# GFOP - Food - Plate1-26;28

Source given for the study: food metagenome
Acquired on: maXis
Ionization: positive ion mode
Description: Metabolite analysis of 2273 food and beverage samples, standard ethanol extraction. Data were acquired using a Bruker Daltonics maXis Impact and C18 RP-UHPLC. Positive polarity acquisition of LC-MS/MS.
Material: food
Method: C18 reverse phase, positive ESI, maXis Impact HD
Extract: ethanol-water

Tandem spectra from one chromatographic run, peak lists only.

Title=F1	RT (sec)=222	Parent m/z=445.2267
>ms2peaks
	139.1132(50)
	162.0206(43)
	184.0903(490)
	185.0978(216)
	186.0878(52)
	188.1067(98)
	201.1151(138)
	202.1212(104)
	216.1375(999)
	217.1401(187)
	342.1624(78)
	343.1630(34)
	401.2376(333)
	402.2421(92)

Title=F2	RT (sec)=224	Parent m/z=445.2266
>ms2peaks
	184.0899(590)
	185.0968(279)
	186.1029(60)
	188.1058(82)
	201.1144(107)
	202.1227(118)
	203.1278(31)
	216.1389(999)
	217.1414(182)
	327.1396(30)
	342.1653(80)
	343.1648(44)
	401.2362(228)
	402.2456(57)

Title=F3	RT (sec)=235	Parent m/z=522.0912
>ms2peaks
	237.0283(64)
	255.0657(999)
	256.0688(201)
	277.0474(594)
	278.0510(82)
	329.0345(87)
	330.0367(41)
	353.0326(50)
	367.0500(46)
	383.0429(58)
	439.0999(57)
	455.0650(166)
	481.1122(406)
	482.1098(49)

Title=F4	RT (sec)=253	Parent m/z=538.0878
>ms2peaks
	271.0591(522)
	272.0626(140)
	293.0427(999)
	294.0458(96)
	309.0118(41)
	327.0172(32)
	345.0283(108)
	363.0388(193)
	364.0456(36)
	387.0392(58)
	455.0965(87)
	497.1054(75)
	519.1184(32)
	523.0856(32)

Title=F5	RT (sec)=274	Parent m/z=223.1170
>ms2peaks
	125.0163(166)
	126.0239(220)
	127.0327(143)
	145.0880(149)
	146.0611(80)
	170.0760(115)
	173.0833(301)
	174.0915(999)
	175.0945(118)
	188.1058(317)
	202.1225(909)
	203.1273(158)
	205.0542(124)
	220.0759(89)

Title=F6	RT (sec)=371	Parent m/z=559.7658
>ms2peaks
	104.1075(167)
	105.0726(24)
	127.0402(56)
	184.0734(999)
	185.0762(96)
	203.1834(26)
	258.1086(49)
	323.0258(47)
	451.0777(136)
	542.3229(310)
	543.3246(85)
	544.3463(24)
	548.2589(55)
	548.7637(38)

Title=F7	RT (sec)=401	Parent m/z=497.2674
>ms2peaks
	104.1071(201)
	120.9654(60)
	124.9990(72)
	164.0084(63)
	184.0734(999)
	185.0766(71)
	337.2744(320)
	338.2756(71)
	361.2740(71)
	457.2318(106)
	473.1996(237)
	474.2016(61)
	494.3249(130)
	495.3308(74)

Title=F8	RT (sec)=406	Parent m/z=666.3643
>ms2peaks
	152.0705(29)
	163.1499(26)
	184.0719(48)
	188.0914(82)
	220.0365(92)
	268.0593(34)
	304.0779(26)
	337.2756(42)
	361.2741(52)
	363.2913(999)
	364.2932(280)
	365.2990(44)
	473.1985(70)
	622.0321(110)

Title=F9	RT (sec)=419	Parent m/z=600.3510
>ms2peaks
	122.0600(348)
	140.0698(183)
	152.0704(229)
	170.0795(86)
	188.0915(630)
	206.1026(88)
	220.0377(353)
	276.0622(267)
	339.2900(452)
	340.2968(86)
	516.3084(999)
	517.3141(314)
	518.3185(151)
	546.3184(123)

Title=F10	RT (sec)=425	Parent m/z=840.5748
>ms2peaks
	146.9817(132)
	339.2904(67)
	485.2651(414)
	486.2693(99)
	544.3390(999)
	545.3418(285)
	546.3442(51)

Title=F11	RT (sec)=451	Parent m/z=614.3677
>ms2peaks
	122.0601(117)
	140.0708(242)
	158.0809(343)
	159.0841(32)
	176.0920(250)
	220.0366(105)
	276.0651(43)
	294.0739(118)
	341.3067(999)
	342.3092(207)
	542.3271(104)
	543.3265(49)
	560.3356(267)
	561.3416(72)

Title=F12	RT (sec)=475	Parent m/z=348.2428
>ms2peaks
	112.0285(92)
	121.1021(55)
	131.0017(181)
	149.0112(301)
	167.0226(118)
	223.0504(131)
	230.1329(49)
	237.2177(70)
	293.1781(175)
	311.1907(999)
	311.2577(46)
	312.1958(156)
	329.2017(679)
	330.2058(149)
